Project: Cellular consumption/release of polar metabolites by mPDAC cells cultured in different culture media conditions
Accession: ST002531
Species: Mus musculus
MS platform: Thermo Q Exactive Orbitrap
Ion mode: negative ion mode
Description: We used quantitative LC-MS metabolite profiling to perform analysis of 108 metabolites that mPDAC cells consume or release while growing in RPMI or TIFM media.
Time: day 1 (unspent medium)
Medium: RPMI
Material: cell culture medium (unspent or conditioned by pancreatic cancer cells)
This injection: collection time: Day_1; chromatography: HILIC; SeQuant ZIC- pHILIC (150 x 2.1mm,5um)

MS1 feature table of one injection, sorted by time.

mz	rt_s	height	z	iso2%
252.886	822	1.9e5	-	-
484.883	822	8.8e4	-	-
228.934	822	8.2e4	-	-
78.919	822	4.7e4	-	-
137.942	822	4.1e4	-	-
358.883	822	3.4e4	-	-
171.068	822	2.2e4	-	-
175.063	822	1.9e4	-	-
94.994	823	9.9e4	-	-
298.916	823	6.4e4	-	-
241.059	823	5.6e4	-	-
335.061	823	2.5e4	-	-
188.941	824	1.0e5	-	-
172.971	824	6.0e4	-	-
562.861	824	3.7e4	-	-
407.905	824	3.6e4	-	-
286.914	825	1.4e5	-	-
371.871	825	2.3e4	-	-
204.915	825	2.1e4	-	-
414.848	825	2.1e4	-	-
140.979	825	2.0e4	-	-
211.099	825	2.0e4	-	-
354.881	827	2.9e4	-	-
332.862	828	4.5e4	-	-
362.061	828	3.0e4	-	-
116.960	828	2.2e4	-	-
178.055	828	2.1e4	-	-
212.060	828	1.9e4	-	-
127.949	828	1.9e4	-	-
94.993	829	1.1e5	-	-
311.904	829	9.6e4	-	-
318.851	829	6.7e4	-	-
188.094	829	4.8e4	-	-
172.971	829	4.7e4	-	-
142.918	829	3.7e4	-	-
294.906	829	2.8e4	-	-
255.883	829	2.3e4	-	-
77.015	830	4.8e4	-	-
131.995	830	3.5e4	-	-
317.851	830	2.7e4	-	-
320.853	830	2.3e4	-	-
209.069	830	2.0e4	-	-
316.850	831	5.1e4	-	-
312.852	831	4.3e4	-	-
424.098	831	2.7e4	-	-
100.041	831	2.0e4	-	-
314.850	833	3.5e4	-	-
391.911	833	2.6e4	-	-
272.924	833	1.9e4	-	-
335.086	833	1.9e4	-	-
240.873	834	1.1e5	-	-
238.872	834	8.2e4	-	-
258.923	834	7.3e4	-	-
239.873	834	5.5e4	-	-
206.952	834	3.0e4	-	-
332.899	834	2.4e4	-	-
114.020	834	2.1e4	-	-
172.966	835	5.3e4	-	-
236.872	835	4.9e4	-	-
234.874	836	7.6e4	-	-
242.875	836	5.5e4	-	-
315.851	836	4.5e4	-	-
136.937	836	3.6e4	-	-
107.935	836	2.6e4	-	-
340.997	836	1.9e4	-	-
179.036	836	1.9e4	-	-
313.933	838	1.8e5	-	-
292.894	838	1.4e5	-	-
237.873	838	9.0e4	-	-
315.930	838	2.1e4	-	-
236.955	839	6.0e4	-	-
237.952	839	4.7e4	-	-
115.004	839	4.5e4	-	-
291.057	839	1.9e4	-	-
166.959	840	8.1e4	-	-
172.952	840	7.7e4	-	-
320.066	840	4.0e4	-	-
638.230	840	3.1e4	-	-
215.965	840	2.8e4	-	-
234.923	841	1.6e5	-	-
397.044	841	7.0e4	1	-
408.668	841	2.7e4	-	-
162.895	841	2.2e4	-	-
229.082	842	3.7e4	-	-
313.188	842	3.5e4	-	-
241.088	842	3.1e4	-	-
357.030	842	2.6e4	-	-
211.099	842	2.1e4	-	-
151.119	844	1.5e5	-	-
325.086	844	4.5e4	-	-
662.394	844	2.3e4	-	-
172.982	844	2.0e4	-	-
321.063	845	3.0e4	-	-
143.109	845	2.8e4	-	-
146.103	846	1.1e5	-	-
121.042	846	1.9e4	-	-
172.967	847	6.5e4	-	-
234.930	847	2.7e4	-	-
175.963	847	2.0e4	-	-
137.942	847	1.9e4	-	-
